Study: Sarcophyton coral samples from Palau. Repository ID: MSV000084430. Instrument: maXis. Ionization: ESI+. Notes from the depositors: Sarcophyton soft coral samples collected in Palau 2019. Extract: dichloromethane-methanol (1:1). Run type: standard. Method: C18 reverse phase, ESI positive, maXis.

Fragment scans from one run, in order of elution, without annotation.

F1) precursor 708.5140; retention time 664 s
439.201,0.14;
495.262,0.90;
496.266,0.25;
497.271,0.05;
551.327,1.00;
552.331,0.43;
553.336,0.07;
607.390,0.97;
608.395,0.40;
609.399,0.09;
663.454,0.82;
664.459,0.39;
665.463,0.10

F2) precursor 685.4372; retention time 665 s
683.596,0.01;
685.438,1.00

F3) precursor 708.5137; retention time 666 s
439.202,0.14;
495.263,0.96;
496.265,0.29;
497.273,0.06;
551.328,1.00;
552.330,0.40;
553.339,0.06;
607.391,0.88;
608.396,0.49;
609.400,0.05;
663.456,0.76;
664.461,0.45;
665.461,0.10

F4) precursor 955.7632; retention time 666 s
90.943,0.03;
123.014,0.02;
179.045,0.02;
226.934,0.07;
293.125,0.03;
293.165,0.03;
295.098,0.03;
353.150,0.02;
513.226,0.02;
559.508,0.02;
657.518,0.08;
658.499,0.04;
685.437,0.03;
953.499,0.02;
953.782,0.02;
955.765,1.00

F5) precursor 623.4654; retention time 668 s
123.053,0.06;
127.049,0.15;
133.074,0.07;
135.054,0.06;
161.073,0.09;
175.091,0.26;
181.062,0.08;
189.108,0.17;
241.144,0.12;
251.112,0.08;
299.190,0.26;
317.201,1.00;
318.202,0.21;
331.944,0.10;
339.183,0.76;
340.185,0.21;
349.151,0.07;
351.952,0.07;
393.963,0.14;
413.967,0.08;
457.977,0.06;
477.985,0.24;
540.004,0.55;
540.995,0.07;
558.014,0.13;
559.514,0.10;
621.418,0.10;
623.466,0.60

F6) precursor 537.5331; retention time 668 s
281.282,0.17;
282.267,1.00;
283.270,0.23;
299.294,0.21;
300.296,0.05

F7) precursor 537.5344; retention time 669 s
281.282,0.16;
282.266,1.00;
283.270,0.17;
299.294,0.19

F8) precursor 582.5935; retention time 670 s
281.283,0.22;
282.267,1.00;
283.271,0.16;
299.295,0.42;
300.297,0.13;
537.532,0.16;
538.536,0.07;
580.633,0.05

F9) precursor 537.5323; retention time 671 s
281.283,0.12;
282.266,1.00;
283.270,0.17;
299.294,0.21

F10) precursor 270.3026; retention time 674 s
100.080,0.02;
146.048,0.02;
148.061,0.02;
181.067,0.02;
184.186,0.03;
186.200,0.21;
187.203,0.03;
204.044,0.03;
226.238,0.10;
268.251,0.02;
270.302,1.00

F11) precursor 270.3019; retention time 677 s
83.051,0.03;
85.067,0.03;
102.097,0.02;
114.097,0.03;
142.133,0.02;
156.117,0.02;
158.166,0.02;
184.185,0.04;
186.201,0.27;
187.205,0.05;
204.040,0.05;
205.025,0.02;
226.235,0.14;
270.301,1.00

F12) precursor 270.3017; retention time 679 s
83.054,0.02;
97.032,0.03;
97.068,0.02;
116.041,0.02;
121.078,0.02;
132.958,0.02;
148.064,0.03;
184.185,0.04;
186.201,0.43;
187.203,0.02;
204.043,0.06;
226.236,0.16;
227.241,0.04;
268.251,0.03;
270.302,1.00
